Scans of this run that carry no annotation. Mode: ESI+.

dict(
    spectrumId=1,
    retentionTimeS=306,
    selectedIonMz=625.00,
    mz_values=[361.2129, 214.1598, 597.3467, 199.1363, 405.2457, 365.1941, 311.1825, 611.3248, 362.2164, 201.0483, 279.0941, 84.9603, 333.1790, 171.0656, 405.1893, 307.1521, 91.0549, 344.2216, 184.1124, 345.1894, 598.3494, 112.1124, 215.1625, 207.0664, 267.1573, 198.1284, 229.0478, 301.1639, 421.1118, 366.1984, 406.2502, 612.3286, 563.3771, 115.0538, 105.0701, 149.0237],
    intensity_values=[100, 53, 37, 36, 34, 34, 26, 25, 21, 13, 12, 12, 12, 11, 11, 11, 10, 9, 9, 9, 9, 9, 8, 8, 8, 8, 8, 8, 8, 7, 7, 7, 7, 7, 7, 7]
)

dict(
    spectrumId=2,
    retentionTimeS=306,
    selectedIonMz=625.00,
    mz_values=[361.2128, 214.1599, 597.3466, 405.2455, 199.1361, 311.1825, 611.3254, 365.1938, 362.2163, 333.1788, 598.3500, 84.9602, 307.1523, 201.0478, 279.0941, 207.0666, 267.1570, 421.1118, 405.1886, 345.1888, 215.1629, 229.0480, 198.1281, 184.1124, 91.0544, 344.2219, 301.1633, 112.1123, 171.0660, 612.3295, 149.0238, 427.2675, 406.2487, 105.0706, 563.3790, 115.0546],
    intensity_values=[100, 61, 60, 42, 40, 36, 32, 32, 19, 16, 16, 14, 14, 14, 12, 12, 11, 11, 11, 11, 11, 10, 10, 10, 10, 10, 10, 9, 9, 9, 9, 8, 8, 8, 7, 7]
)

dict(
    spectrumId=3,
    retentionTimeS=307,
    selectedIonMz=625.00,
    mz_values=[597.3462, 361.2129, 405.2457, 214.1594, 611.3259, 311.1836, 365.1934, 199.1363, 598.3500, 333.1794, 307.1531, 229.0484, 421.1119, 201.0485, 279.0938, 207.0662, 84.9601, 149.0247, 362.2170, 345.1888, 405.1889, 612.3312, 112.1124, 301.1635, 91.0547, 344.2210, 406.2512, 212.1447, 613.3252, 387.1975, 418.3319, 581.3124, 184.1125, 267.1581, 563.3793, 331.2055],
    intensity_values=[100, 65, 55, 48, 42, 35, 33, 32, 28, 24, 17, 17, 17, 16, 16, 15, 14, 14, 14, 13, 13, 11, 11, 10, 10, 10, 9, 9, 9, 9, 9, 8, 8, 8, 8, 8]
)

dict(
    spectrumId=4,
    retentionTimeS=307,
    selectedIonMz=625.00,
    mz_values=[597.3466, 405.2457, 611.3254, 598.3499, 365.1936, 361.2122, 214.1594, 311.1833, 333.1792, 229.0481, 199.1368, 207.0662, 201.0489, 421.1113, 307.1527, 279.0936, 84.9601, 405.1902, 149.0236, 406.2514, 613.3217, 612.3291, 91.0548, 112.1127, 575.3639, 301.1654, 345.1885, 599.3511, 212.1443, 563.3776, 331.2085, 418.3315, 387.2002, 419.2264, 581.3164, 334.2002],
    intensity_values=[100, 37, 28, 27, 23, 17, 17, 16, 14, 13, 11, 11, 11, 11, 10, 10, 9, 9, 9, 8, 8, 8, 7, 7, 6, 6, 6, 6, 6, 6, 6, 6, 6, 6, 6, 6]
)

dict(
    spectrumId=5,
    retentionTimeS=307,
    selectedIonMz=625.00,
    mz_values=[597.3458, 405.2457, 598.3497, 611.3250, 365.1933, 201.0480, 613.3240, 307.1516, 311.1837, 575.3640, 279.0933, 599.3527, 84.9600, 149.0242, 229.0478, 333.1779, 612.3298, 207.0659, 226.1595, 405.1885, 428.2303, 214.1595, 421.1114, 342.1703, 345.1873, 563.3777, 406.2489, 361.2117, 331.2081, 112.1124, 91.0546, 427.2679, 133.0861, 301.1646, 581.3143, 121.0285],
    intensity_values=[100, 28, 27, 22, 16, 8, 8, 8, 7, 7, 7, 7, 7, 7, 6, 6, 6, 6, 6, 6, 6, 6, 5, 5, 5, 5, 5, 5, 5, 5, 5, 4, 4, 4, 4, 4]
)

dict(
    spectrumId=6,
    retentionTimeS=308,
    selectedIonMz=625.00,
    mz_values=[597.3461, 598.3498, 611.3249, 405.2459, 365.1938, 613.3254, 575.3637, 307.1533, 279.0940, 311.1846, 201.0479, 428.2311, 599.3517, 149.0235, 612.3288, 226.1593, 84.9602, 342.1700, 133.0868, 499.2661, 229.0480, 207.0662, 427.2677, 405.1904, 331.2080, 91.0547, 121.0289, 406.2488, 301.1645, 112.1125, 481.2784, 581.3130, 419.2280, 345.1893, 531.2792, 563.3790],
    intensity_values=[100, 27, 23, 22, 13, 8, 7, 7, 7, 7, 6, 6, 6, 6, 6, 6, 6, 6, 5, 5, 5, 5, 5, 5, 4, 4, 4, 4, 4, 4, 4, 4, 4, 4, 4, 4]
)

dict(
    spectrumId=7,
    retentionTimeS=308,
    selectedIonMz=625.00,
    mz_values=[597.3462, 611.3258, 405.2459, 598.3497, 365.1935, 428.2312, 311.1838, 307.1526, 612.3297, 201.0487, 226.1595, 613.3277, 149.0238, 279.0934, 427.2666, 599.3524, 84.9600, 499.2671, 575.3636, 207.0665, 301.1632, 133.0867, 121.0291, 481.2758, 331.2079, 619.3862, 229.0484, 406.2495, 581.3139, 419.2255, 405.1885, 345.1877, 563.3764, 91.0547, 112.1128, 531.2766],
    intensity_values=[100, 32, 28, 27, 19, 11, 10, 10, 9, 9, 8, 8, 8, 7, 7, 7, 7, 7, 7, 7, 6, 6, 6, 5, 5, 5, 5, 5, 5, 5, 5, 5, 5, 5, 5, 5]
)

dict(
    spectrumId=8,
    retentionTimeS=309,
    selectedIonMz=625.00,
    mz_values=[597.3461, 611.3253, 405.2460, 365.1943, 598.3499, 428.2321, 311.1839, 307.1527, 427.2670, 612.3293, 226.1599, 201.0488, 619.3854, 331.2081, 279.0935, 499.2681, 613.3300, 133.0872, 84.9603, 121.0291, 149.0237, 301.1628, 428.7327, 481.2760, 207.0666, 406.2490, 419.2251, 523.3077, 91.0546, 581.3137, 563.3780, 405.1885, 345.1883, 119.0857, 105.0702, 531.2756],
    intensity_values=[100, 47, 41, 29, 26, 26, 21, 17, 14, 13, 13, 13, 13, 13, 12, 11, 11, 11, 11, 10, 10, 10, 9, 9, 8, 8, 7, 7, 7, 7, 7, 7, 7, 6, 6, 6]
)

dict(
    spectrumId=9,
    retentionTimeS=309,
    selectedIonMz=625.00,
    mz_values=[597.3458, 405.2455, 611.3260, 365.1941, 428.2312, 311.1837, 598.3495, 331.2082, 307.1522, 619.3848, 499.2675, 427.2647, 201.0480, 226.1592, 612.3295, 428.7320, 613.3317, 279.0937, 121.0288, 481.2744, 84.9602, 301.1637, 133.0878, 406.2482, 523.3098, 419.2236, 456.1999, 581.3158, 366.0949, 105.0707, 423.2433, 91.0547, 345.1880, 149.0236, 207.0663, 405.1888],
    intensity_values=[100, 54, 54, 43, 36, 34, 27, 26, 21, 21, 19, 18, 17, 15, 14, 14, 14, 14, 14, 14, 13, 12, 12, 11, 10, 10, 10, 9, 9, 9, 9, 9, 9, 9, 9, 9]
)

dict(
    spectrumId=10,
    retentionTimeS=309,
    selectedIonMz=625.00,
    mz_values=[597.3465, 405.2458, 611.3254, 365.1935, 311.1833, 331.2089, 598.3491, 499.2659, 428.2302, 307.1527, 619.3851, 226.1592, 201.0477, 481.2760, 427.2671, 279.0939, 612.3290, 84.9597, 121.0288, 523.3078, 613.3329, 301.1628, 406.2499, 581.3130, 419.2246, 456.1988, 345.1863, 105.0706, 428.7308, 366.1985, 500.2680, 423.2448, 366.0954, 91.0544, 119.0860, 595.2971],
    intensity_values=[100, 47, 43, 39, 32, 31, 27, 22, 22, 16, 13, 13, 13, 13, 13, 12, 11, 11, 11, 10, 10, 10, 10, 9, 9, 8, 8, 8, 8, 8, 8, 8, 8, 7, 7, 6]
)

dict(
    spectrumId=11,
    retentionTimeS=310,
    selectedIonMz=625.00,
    mz_values=[597.3459, 365.1937, 405.2454, 611.3246, 331.2073, 598.3494, 311.1836, 499.2663, 226.1593, 481.2756, 307.1527, 279.0940, 201.0480, 84.9598, 523.3091, 581.3156, 427.2672, 428.2313, 613.3240, 366.1974, 612.3290, 419.2224, 121.0293, 133.0864, 214.1586, 406.2483, 211.1354, 619.3842, 347.1842, 456.1988, 210.1284, 599.3509, 91.0543, 105.0704, 337.1827, 345.1887],
    intensity_values=[100, 42, 39, 32, 30, 27, 25, 19, 15, 13, 11, 10, 10, 10, 10, 9, 9, 9, 8, 8, 8, 8, 7, 7, 7, 7, 7, 7, 6, 6, 6, 6, 6, 6, 6, 6]
)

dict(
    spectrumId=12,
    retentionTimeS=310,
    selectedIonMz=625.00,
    mz_values=[597.3458, 365.1935, 611.3248, 598.3492, 405.2451, 331.2037, 226.1594, 499.2668, 311.1831, 481.2759, 214.1585, 201.0483, 210.1288, 185.1214, 279.0932, 307.1527, 523.3079, 211.1358, 84.9601, 612.3289, 427.2665, 581.3145, 613.3221, 366.1967, 419.2234, 347.1833, 599.3527, 406.2489, 345.1880, 133.0864, 91.0544, 531.2769, 575.3654, 423.2413, 119.0857, 238.1579],
    intensity_values=[100, 34, 27, 27, 26, 25, 18, 12, 11, 11, 10, 10, 9, 8, 8, 8, 8, 8, 7, 7, 7, 7, 6, 6, 6, 6, 6, 5, 5, 5, 5, 5, 5, 5, 5, 4]
)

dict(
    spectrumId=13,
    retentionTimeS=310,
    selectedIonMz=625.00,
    mz_values=[597.3459, 331.2009, 598.3496, 611.3252, 365.1942, 405.2453, 226.1594, 214.1594, 185.1208, 210.1285, 481.2768, 211.1359, 279.0941, 201.0475, 523.3087, 499.2668, 612.3279, 84.9603, 427.2672, 613.3221, 599.3527, 581.3143, 307.1531, 133.0873, 366.1978, 347.1831, 311.1831, 91.0547, 357.2059, 575.3641, 345.1876, 419.2266, 227.1656, 405.1888, 406.2490, 332.1970],
    intensity_values=[100, 28, 27, 25, 23, 21, 19, 14, 11, 9, 8, 8, 8, 7, 7, 7, 7, 6, 6, 6, 6, 6, 5, 5, 5, 5, 5, 5, 5, 5, 4, 4, 4, 4, 4, 4]
)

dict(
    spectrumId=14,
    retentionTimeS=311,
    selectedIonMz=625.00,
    mz_values=[597.3459, 331.1991, 611.3250, 598.3491, 405.2451, 226.1594, 214.1595, 365.1939, 185.1207, 481.2764, 210.1287, 211.1361, 201.0488, 427.2668, 523.3088, 279.0942, 84.9600, 612.3270, 613.3225, 499.2670, 581.3136, 345.1874, 332.1941, 599.3519, 347.1841, 575.3640, 357.2058, 307.1537, 353.1745, 515.2612, 91.0547, 419.2249, 105.0705, 405.1876, 238.1591, 551.3024],
    intensity_values=[100, 41, 31, 27, 22, 20, 19, 18, 17, 9, 9, 8, 8, 8, 8, 8, 7, 7, 6, 6, 6, 6, 6, 6, 5, 5, 5, 5, 5, 5, 5, 5, 5, 5, 5, 4]
)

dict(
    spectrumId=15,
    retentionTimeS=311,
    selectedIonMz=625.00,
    mz_values=[597.3461, 331.1995, 611.3254, 226.1597, 405.2461, 598.3497, 214.1596, 185.1210, 365.1930, 374.2323, 332.2011, 523.3090, 481.2773, 427.2670, 210.1283, 201.0479, 279.0939, 515.2632, 612.3286, 84.9603, 345.1878, 353.1721, 211.1372, 419.2248, 119.0862, 402.1913, 105.0707, 499.2652, 613.3245, 91.0544, 387.1786, 551.3026, 581.3132, 238.1583, 347.1842, 307.1528],
    intensity_values=[100, 87, 46, 31, 26, 24, 23, 21, 17, 16, 15, 14, 14, 12, 12, 11, 11, 11, 11, 11, 10, 10, 8, 8, 8, 8, 8, 8, 8, 8, 8, 7, 7, 7, 7, 7]
)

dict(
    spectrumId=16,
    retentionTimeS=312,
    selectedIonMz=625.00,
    mz_values=[331.2008, 597.3461, 374.2330, 611.3250, 226.1594, 405.2448, 332.2028, 515.2615, 214.1596, 598.3500, 185.1217, 210.1281, 365.1940, 523.3088, 279.0932, 481.2765, 201.0480, 353.1717, 345.1880, 375.2353, 84.9596, 427.2677, 515.2081, 612.3293, 267.1634, 387.1778, 419.2260, 119.0855, 238.1588, 347.1855, 91.0541, 551.3022, 423.2400, 105.0703, 402.1922, 499.2665],
    intensity_values=[100, 55, 45, 39, 35, 24, 19, 18, 16, 16, 14, 14, 13, 13, 12, 12, 11, 10, 10, 10, 10, 10, 10, 10, 9, 9, 9, 9, 8, 8, 8, 8, 8, 8, 8, 8]
)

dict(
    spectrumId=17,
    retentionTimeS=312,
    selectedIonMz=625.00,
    mz_values=[331.2040, 374.2327, 226.1592, 515.2614, 611.3252, 597.3454, 375.2354, 405.2453, 332.2064, 515.2083, 481.2773, 210.1277, 201.0482, 387.1796, 365.1932, 279.0949, 84.9601, 214.1595, 345.1898, 419.2240, 267.1620, 523.3085, 119.0863, 238.1587, 551.3022, 91.0542, 227.1634, 379.2079, 405.1879, 347.1835, 353.1736, 105.0699, 249.1849, 195.1051, 516.2652, 189.1642],
    intensity_values=[100, 92, 39, 30, 26, 23, 22, 20, 18, 17, 14, 14, 14, 14, 14, 13, 12, 11, 11, 11, 11, 10, 9, 9, 9, 9, 9, 8, 8, 8, 8, 8, 8, 8, 8, 8]
)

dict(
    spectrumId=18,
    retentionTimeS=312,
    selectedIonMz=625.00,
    mz_values=[374.2331, 331.2067, 226.1597, 515.2622, 375.2355, 515.2085, 405.2449, 365.1945, 611.3259, 387.1782, 332.2110, 210.1279, 481.2772, 279.0937, 201.0483, 419.2240, 84.9603, 267.1623, 345.1883, 356.2224, 379.2096, 347.1849, 249.1838, 516.2657, 119.0860, 523.3089, 91.0548, 551.3035, 185.0847, 189.1643, 402.1915, 105.0706, 195.1060, 238.1582, 597.3457, 449.2717],
    intensity_values=[100, 77, 30, 25, 25, 17, 13, 12, 12, 12, 12, 11, 11, 10, 10, 10, 9, 9, 9, 9, 9, 8, 8, 8, 8, 8, 8, 7, 7, 7, 7, 7, 7, 7, 7, 7]
)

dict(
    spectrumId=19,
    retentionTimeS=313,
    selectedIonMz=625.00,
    mz_values=[374.2329, 331.2088, 515.2101, 226.1593, 515.2629, 375.2355, 332.2118, 365.1947, 267.1620, 481.2765, 279.0938, 345.1869, 201.0477, 210.1290, 84.9606, 379.2086, 405.2449, 185.0848, 419.2246, 387.1780, 238.1592, 449.2719, 347.1840, 91.0547, 405.1906, 119.0859, 551.3019, 537.2875, 356.2208, 249.1850, 516.2125, 402.1910, 523.3100, 189.1637, 516.2662, 307.1521],
    intensity_values=[100, 88, 31, 24, 23, 22, 14, 13, 13, 13, 12, 12, 11, 11, 11, 10, 10, 10, 10, 10, 9, 9, 9, 9, 8, 8, 8, 8, 8, 8, 8, 8, 7, 7, 7, 7]
)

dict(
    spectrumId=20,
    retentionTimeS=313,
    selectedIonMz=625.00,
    mz_values=[331.2094, 374.2326, 515.2119, 226.1595, 332.2129, 375.2354, 267.1636, 515.2637, 379.2073, 365.1939, 345.1884, 185.0845, 481.2752, 84.9605, 279.0935, 224.1439, 419.2262, 201.0482, 405.2457, 449.2708, 516.2159, 537.2888, 238.1598, 371.1833, 450.2451, 307.1527, 91.0543, 551.3033, 387.1780, 210.1285, 326.1751, 119.0863, 405.1887, 347.1852, 453.2086, 214.1587],
    intensity_values=[100, 61, 44, 23, 17, 16, 15, 15, 12, 12, 12, 11, 11, 11, 11, 11, 11, 11, 11, 10, 10, 9, 9, 9, 8, 8, 8, 8, 8, 8, 7, 7, 7, 7, 7, 7]
)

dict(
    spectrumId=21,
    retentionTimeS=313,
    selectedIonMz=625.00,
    mz_values=[331.2094, 515.2118, 374.2334, 226.1595, 332.2137, 345.1878, 224.1438, 379.2089, 267.1631, 326.1763, 450.2455, 481.2779, 201.0484, 449.2721, 279.0940, 419.2233, 365.1954, 185.0844, 84.9602, 307.1523, 214.1593, 515.2643, 371.1824, 551.3012, 405.2451, 375.2326, 537.2899, 516.2155, 238.1587, 91.0547, 453.2104, 604.4024, 115.0541, 347.1839, 119.0858, 210.1279],
    intensity_values=[100, 32, 24, 17, 16, 12, 12, 11, 11, 11, 11, 10, 10, 10, 10, 9, 9, 9, 8, 8, 8, 7, 7, 7, 7, 7, 7, 7, 6, 6, 6, 6, 6, 6, 6, 6]
)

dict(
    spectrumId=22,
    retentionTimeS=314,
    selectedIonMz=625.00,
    mz_values=[331.2098, 332.2134, 515.2103, 226.1595, 450.2448, 224.1435, 345.1883, 379.2085, 449.2704, 481.2759, 201.0477, 84.9601, 326.1755, 279.0943, 307.1531, 551.3032, 374.2328, 267.1633, 419.2265, 214.1599, 493.2640, 365.1946, 91.0543, 208.1131, 405.2444, 247.1693, 119.0862, 405.1888, 537.3423, 185.0841, 112.1126, 105.0702, 604.4044, 265.1794, 515.2637, 115.0543],
    intensity_values=[100, 17, 17, 14, 13, 12, 11, 10, 10, 9, 9, 9, 9, 9, 8, 8, 7, 7, 7, 7, 6, 6, 6, 6, 6, 6, 6, 5, 5, 5, 5, 5, 5, 5, 5, 5]
)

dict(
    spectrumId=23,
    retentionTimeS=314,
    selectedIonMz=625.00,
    mz_values=[331.2093, 450.2439, 332.2129, 449.2711, 345.1866, 226.1591, 379.2093, 224.1438, 201.0488, 481.2755, 279.0931, 515.2130, 84.9600, 307.1523, 537.3420, 265.1807, 551.3025, 493.2624, 247.1691, 450.7447, 326.1751, 133.0875, 91.0546, 619.3887, 214.1577, 112.1125, 405.1880, 105.0704, 115.0536, 184.0740, 423.2387, 604.4018, 405.2454, 365.1939, 119.0855, 208.1117],
    intensity_values=[100, 17, 16, 13, 13, 11, 11, 11, 9, 9, 9, 9, 9, 8, 7, 7, 7, 7, 7, 7, 6, 6, 6, 6, 6, 6, 6, 6, 6, 5, 5, 5, 5, 5, 5, 5]
)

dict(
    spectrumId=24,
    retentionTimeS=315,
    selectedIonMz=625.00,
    mz_values=[331.2093, 450.2445, 332.2131, 449.2701, 345.1879, 226.1599, 307.1526, 379.2084, 279.0940, 450.7440, 224.1442, 619.3884, 184.0738, 201.0478, 481.2748, 84.9596, 493.2644, 133.0852, 91.0549, 389.2144, 265.1773, 247.1698, 537.3431, 405.1877, 551.3064, 112.1129, 329.1919, 119.0859, 209.1198, 105.0703, 423.2339, 208.1124, 319.2385, 569.2993, 115.0539, 499.2642],
    intensity_values=[100, 25, 17, 14, 13, 11, 10, 10, 10, 10, 9, 9, 8, 8, 8, 8, 6, 6, 6, 6, 6, 6, 6, 6, 6, 6, 5, 5, 5, 5, 5, 5, 5, 5, 5, 5]
)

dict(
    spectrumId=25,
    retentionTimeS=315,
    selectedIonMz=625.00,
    mz_values=[331.2095, 450.2450, 332.2130, 449.2722, 345.1880, 184.0740, 619.3917, 226.1592, 450.7442, 279.0941, 201.0485, 133.0880, 307.1525, 84.9599, 379.2089, 224.1449, 389.2129, 481.2772, 493.2629, 329.1929, 405.1891, 319.2387, 91.0549, 499.2644, 112.1125, 209.1196, 551.3052, 425.1785, 119.0864, 115.0544, 89.0606, 347.1827, 604.4020, 105.0705, 336.2548, 177.1127],
    intensity_values=[100, 20, 16, 13, 10, 10, 10, 10, 8, 8, 8, 8, 8, 7, 7, 7, 6, 6, 6, 5, 5, 5, 5, 5, 5, 5, 4, 4, 4, 4, 4, 4, 4, 4, 4, 4]
)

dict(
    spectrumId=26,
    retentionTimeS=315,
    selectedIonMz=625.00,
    mz_values=[331.2096, 332.2129, 450.2460, 449.2710, 345.1881, 226.1596, 184.0741, 619.3908, 201.0476, 279.0938, 319.2397, 329.1935, 84.9601, 224.1448, 379.2087, 336.2545, 133.0862, 307.1530, 318.2436, 493.2640, 499.2655, 389.2120, 405.1892, 91.0545, 450.7458, 481.2765, 423.2392, 425.1814, 208.1124, 209.1196, 273.1687, 105.0707, 372.2169, 427.2672, 115.0540, 145.1021],
    intensity_values=[100, 16, 10, 10, 8, 8, 7, 7, 6, 6, 5, 5, 5, 5, 5, 5, 5, 4, 4, 4, 4, 4, 4, 4, 4, 4, 3, 3, 3, 3, 3, 3, 3, 3, 3, 3]
)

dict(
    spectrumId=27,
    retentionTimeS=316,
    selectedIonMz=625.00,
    mz_values=[331.2096, 332.2129, 449.2725, 226.1596, 372.2177, 345.1882, 224.1448, 279.0938, 329.1927, 201.0484, 619.3891, 184.0737, 319.2398, 318.2439, 84.9604, 336.2540, 450.2451, 379.2085, 405.1913, 347.1832, 209.1206, 481.2771, 427.2685, 91.0549, 423.2397, 499.2659, 389.2129, 133.0871, 493.2636, 331.3941, 238.1599, 119.0861, 307.1516, 442.2943, 115.0545, 333.2137],
    intensity_values=[100, 17, 8, 8, 8, 7, 5, 5, 5, 5, 4, 4, 4, 4, 4, 4, 4, 4, 3, 3, 3, 3, 3, 3, 3, 3, 3, 3, 3, 3, 3, 3, 3, 2, 2, 2]
)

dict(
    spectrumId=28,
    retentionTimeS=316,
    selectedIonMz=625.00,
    mz_values=[331.2096, 332.2133, 372.2174, 449.2718, 226.1596, 345.1888, 224.1445, 329.1934, 427.2681, 279.0938, 201.0480, 373.2196, 84.9603, 481.2776, 379.2097, 405.1890, 331.3940, 91.0547, 319.2387, 347.1810, 423.2409, 333.2144, 336.2544, 184.0737, 238.1606, 493.2637, 499.2665, 105.0703, 619.3900, 318.2419, 365.1951, 273.1685, 115.0543, 207.0658, 389.2084],
    intensity_values=[100, 16, 15, 8, 7, 6, 6, 5, 4, 4, 4, 4, 3, 3, 3, 3, 3, 3, 3, 3, 3, 3, 3, 3, 2, 2, 2, 2, 2, 2, 2, 2, 2, 2, 2]
)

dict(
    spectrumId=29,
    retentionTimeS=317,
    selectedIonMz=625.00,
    mz_values=[331.2096, 372.2174, 332.2130, 449.2723, 226.1597, 329.1932, 373.2197, 345.1885, 224.1438, 427.2682, 201.0488, 279.0937, 331.3942, 84.9598, 481.2784, 308.2235, 238.1599, 379.2084, 347.1792, 115.0545, 405.1913, 333.2142, 493.2639, 423.2374, 91.0548],
    intensity_values=[100, 23, 16, 8, 6, 5, 5, 5, 5, 4, 4, 4, 3, 3, 3, 3, 3, 3, 2, 2, 2, 2, 2, 2, 2]
)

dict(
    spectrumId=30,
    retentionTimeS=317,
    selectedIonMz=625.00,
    mz_values=[331.2092, 372.2172, 332.2127, 449.2719, 226.1593, 329.1933, 373.2189, 345.1896, 224.1442, 279.0947, 201.0492, 427.2680, 331.3937, 84.9600, 481.2780, 238.1593, 214.1595, 333.2131, 347.1800, 308.2223, 115.0537, 207.0665],
    intensity_values=[100, 22, 16, 7, 6, 6, 5, 5, 4, 4, 4, 3, 3, 3, 3, 3, 2, 2, 2, 2, 2, 2]
)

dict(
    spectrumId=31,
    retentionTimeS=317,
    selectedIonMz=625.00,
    mz_values=[331.2096, 332.2132, 372.2172, 449.2715, 226.1592, 329.1932, 345.1905, 201.0489, 331.3941, 84.9602, 373.2197, 238.1597, 279.0939, 481.2761, 214.1588, 184.0734, 224.1439, 347.1793, 333.2146],
    intensity_values=[100, 16, 14, 7, 6, 6, 4, 3, 3, 3, 3, 3, 3, 3, 3, 2, 2, 2, 2]
)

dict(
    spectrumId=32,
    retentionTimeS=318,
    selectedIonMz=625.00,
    mz_values=[331.2096, 332.2131, 226.1593, 372.2175, 449.2720, 329.1928, 345.1897, 331.3940, 201.0488, 238.1593, 184.0735, 279.0929, 84.9602, 211.1358, 333.2149, 481.2753, 214.1586, 210.1276, 347.1797],
    intensity_values=[100, 16, 7, 7, 6, 6, 4, 4, 3, 3, 3, 3, 2, 2, 2, 2, 2, 2, 2]
)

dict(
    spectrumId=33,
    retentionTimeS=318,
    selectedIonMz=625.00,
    mz_values=[331.2100, 332.2132, 226.1597, 329.1935, 449.2720, 331.3943, 345.1893, 238.1599, 210.1289, 201.0490, 211.1359, 333.2141, 184.0738, 372.2157, 279.0931, 84.9601, 413.1781, 619.3917],
    intensity_values=[100, 16, 8, 6, 5, 4, 3, 3, 3, 3, 3, 2, 2, 2, 2, 2, 2, 2]
)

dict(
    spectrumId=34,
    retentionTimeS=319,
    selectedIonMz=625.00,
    mz_values=[331.2099, 332.2132, 329.1936, 226.1596, 449.2718, 331.3943, 345.1894, 238.1591, 201.0492, 210.1293, 333.2138, 211.1352, 279.0935, 619.3907, 418.3048, 84.9599, 196.1137],
    intensity_values=[100, 17, 8, 7, 6, 4, 3, 3, 3, 3, 2, 2, 2, 2, 2, 2, 2]
)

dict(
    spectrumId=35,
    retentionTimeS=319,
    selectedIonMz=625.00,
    mz_values=[331.2096, 332.2131, 329.1936, 226.1592, 449.2713, 238.1597, 331.3940, 345.1881, 201.0491, 279.0933, 84.9601, 418.3050, 333.2157, 325.1255],
    intensity_values=[100, 16, 11, 7, 6, 4, 4, 3, 3, 3, 3, 2, 2, 2]
)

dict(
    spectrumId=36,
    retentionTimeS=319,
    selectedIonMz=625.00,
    mz_values=[331.2097, 332.2132, 329.1938, 226.1599, 449.2719, 331.3940, 238.1591, 472.2560, 201.0481, 345.1888, 84.9604, 279.0936, 325.1248, 567.3352, 330.1971, 333.2151, 481.2769],
    intensity_values=[100, 17, 13, 6, 6, 3, 3, 3, 3, 3, 3, 2, 2, 2, 2, 2, 2]
)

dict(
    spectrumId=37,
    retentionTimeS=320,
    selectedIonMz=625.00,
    mz_values=[331.2094, 332.2128, 329.1937, 226.1592, 449.2717, 472.2566, 331.3938, 238.1596, 201.0477, 345.1890, 84.9602, 279.0931, 333.2144, 567.3356, 330.1962, 325.1254],
    intensity_values=[100, 16, 14, 6, 6, 4, 4, 3, 3, 3, 2, 2, 2, 2, 2, 2]
)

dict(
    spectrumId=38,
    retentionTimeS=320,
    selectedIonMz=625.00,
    mz_values=[331.2096, 332.2130, 329.1942, 472.2567, 449.2708, 226.1595, 331.3940, 345.1883, 238.1597, 279.0938, 201.0480, 472.7579, 499.2672, 84.9600, 240.1755, 330.1971, 481.2740, 333.2139],
    intensity_values=[100, 16, 14, 6, 6, 6, 3, 3, 3, 3, 3, 3, 3, 3, 2, 2, 2, 2]
)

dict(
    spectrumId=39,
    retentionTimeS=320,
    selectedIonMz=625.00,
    mz_values=[331.2095, 329.1939, 332.2124, 472.2562, 449.2721, 226.1595, 499.2670, 472.7589, 345.1872, 201.0480, 279.0944, 330.1966, 331.3941, 84.9601, 238.1596, 318.2436, 481.2751, 240.1754, 333.2139, 112.1125, 493.2659, 423.2375, 210.1276, 567.3327, 115.0546, 607.2751],
    intensity_values=[100, 18, 15, 10, 7, 6, 4, 4, 3, 3, 3, 3, 3, 3, 3, 3, 3, 3, 2, 2, 2, 2, 2, 2, 2, 2]
)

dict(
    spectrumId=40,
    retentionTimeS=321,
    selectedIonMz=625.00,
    mz_values=[331.2093, 329.1939, 332.2127, 472.2563, 449.2722, 499.2681, 318.2432, 345.1857, 226.1598, 300.2330, 279.0938, 201.0482, 472.7581, 330.1980, 289.2169, 112.1126, 84.9600, 481.2768, 238.1588, 448.3051, 493.2618, 240.1756, 431.2246, 423.2391, 115.0545, 91.0547, 336.2541, 333.2138, 397.1456, 105.0701, 331.3942, 373.1977, 321.1675, 119.0858, 367.1522, 133.0983],
    intensity_values=[100, 27, 15, 13, 9, 8, 8, 6, 6, 5, 5, 5, 5, 4, 4, 4, 4, 4, 4, 4, 3, 3, 3, 3, 3, 3, 3, 3, 3, 2, 2, 2, 2, 2, 2, 2]
)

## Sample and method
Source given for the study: cover crops
Sample: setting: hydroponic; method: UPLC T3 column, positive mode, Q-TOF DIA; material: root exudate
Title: CoverCrop RootExudates LCMS/MS DIA
MassIVE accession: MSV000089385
